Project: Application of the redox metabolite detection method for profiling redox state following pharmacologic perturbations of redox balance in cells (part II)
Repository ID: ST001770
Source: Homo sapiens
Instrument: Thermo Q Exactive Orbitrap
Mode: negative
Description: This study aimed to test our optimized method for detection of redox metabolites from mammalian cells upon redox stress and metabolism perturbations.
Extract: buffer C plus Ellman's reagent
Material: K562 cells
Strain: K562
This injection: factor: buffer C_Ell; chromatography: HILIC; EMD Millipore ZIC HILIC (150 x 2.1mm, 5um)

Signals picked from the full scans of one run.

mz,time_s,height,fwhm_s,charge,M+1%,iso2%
641.915,651,2.7e5,16,1,17,-
321.064,651,2.7e5,8,-,-,-
235.014,651,2.6e5,11,-,-,-
395.064,651,2.4e5,12,-,-,-
135.945,651,2.3e5,24,-,-,-
159.030,651,2.1e5,15,-,-,-
739.893,651,2.1e5,17,-,-,-
558.913,651,2.0e5,15,1,22,-
397.081,651,2.0e5,8,-,-,-
423.162,651,2.0e5,17,1,15,-
278.952,651,2.0e5,6,-,-,-
252.491,651,1.8e5,9,-,-,-
236.903,651,1.7e5,10,-,-,-
467.046,651,1.7e5,15,-,-,-
561.948,651,1.6e5,14,-,-,-
193.036,651,1.6e5,13,-,-,-
370.979,651,1.6e5,7,-,-,-
351.058,651,1.5e5,9,-,-,-
96.966,651,1.5e5,13,-,-,-
339.200,651,1.4e5,21,-,-,-
226.013,651,1.4e5,7,-,-,-
565.962,651,1.2e5,11,-,-,-
297.153,651,1.2e5,18,-,-,-
530.960,651,1.2e5,13,1,46,-
270.986,651,1.2e5,14,-,-,-
279.037,651,1.1e5,6,-,-,-
365.054,651,1.1e5,9,-,-,-
396.961,651,1.1e5,18,-,-,-
437.178,651,1.1e5,19,1,16,-
429.021,651,1.0e5,10,-,-,-
321.047,651,9.8e4,11,-,-,-
656.890,651,9.5e4,6,-,-,-
210.034,651,9.1e4,13,-,-,-
223.029,651,8.4e4,14,-,-,-
647.919,651,8.3e4,15,-,-,-
577.950,651,8.3e4,6,-,-,-
682.918,651,8.3e4,13,-,-,-
263.039,651,7.7e4,9,-,-,-
636.933,651,7.6e4,11,-,-,-
437.034,651,7.2e4,12,-,-,-
309.102,651,6.2e4,13,-,-,-
519.052,651,6.0e4,22,-,-,-
674.928,651,5.8e4,15,2,56,-
396.084,651,5.8e4,9,-,-,-
394.068,651,5.7e4,11,-,-,-
309.046,651,5.6e4,6,-,-,-
418.975,651,5.5e4,4,-,-,-
387.011,653,9.4e5,10,1,10,-
625.939,653,9.3e5,13,1,40,28
543.935,653,3.1e5,15,-,-,-
314.980,653,6.8e4,15,-,-,-
516.973,654,7.9e5,9,2,34,-
603.967,654,6.3e5,13,1,13,-
134.047,654,6.0e5,22,-,-,-
312.464,654,4.9e5,10,2,29,-
545.969,654,3.4e5,16,-,-,-
395.969,654,2.1e5,19,-,-,-
492.944,654,1.9e5,8,-,-,-
196.895,654,1.8e5,15,-,-,-
185.112,654,1.6e5,107,-,-,-
524.963,654,1.4e5,10,-,-,-
417.007,654,1.3e5,10,-,-,-
219.036,654,1.3e5,11,-,-,-
123.009,654,1.0e5,13,-,-,-
126.499,654,1.0e5,15,-,-,-
118.999,654,9.8e4,13,-,-,-
549.062,654,9.7e4,7,-,-,-
145.051,654,9.6e4,104,-,-,-
148.033,654,8.4e4,9,-,-,-
262.011,654,8.0e4,14,-,-,-
410.485,654,7.3e4,9,-,-,-
577.450,654,7.1e4,6,-,-,-
178.885,654,7.1e4,11,-,-,-
225.062,654,6.8e4,9,-,-,-
230.997,654,6.8e4,13,-,-,-
459.032,654,6.5e4,9,-,-,-
633.929,654,5.9e4,13,-,-,-
237.025,654,5.8e4,11,-,-,-
275.041,654,5.7e4,9,-,-,-
346.057,655,2.5e5,26,1,18,-
505.958,655,2.0e5,17,-,-,-
497.055,655,1.8e5,12,-,-,-
529.956,656,8.4e5,17,-,-,-
90.971,656,3.5e5,46,-,-,-
185.155,656,9.2e4,11,-,-,-
154.999,656,9.1e4,35,-,-,-
119.035,656,8.5e4,9,-,-,-
446.058,656,7.8e4,12,-,-,-
573.950,656,7.6e4,12,-,-,-
269.249,656,6.6e4,6,-,-,-
693.907,656,5.7e4,9,-,-,-
535.037,658,8.5e5,11,1,11,-
203.068,658,2.4e5,15,-,-,-
170.997,658,2.3e5,26,-,-,-
469.030,658,1.6e5,10,-,-,-
629.251,658,1.4e5,13,1,39,-
271.464,658,1.2e5,17,-,-,-
576.951,658,1.1e5,13,-,-,-
205.160,658,9.8e4,107,-,-,-
424.042,658,9.0e4,12,-,-,-
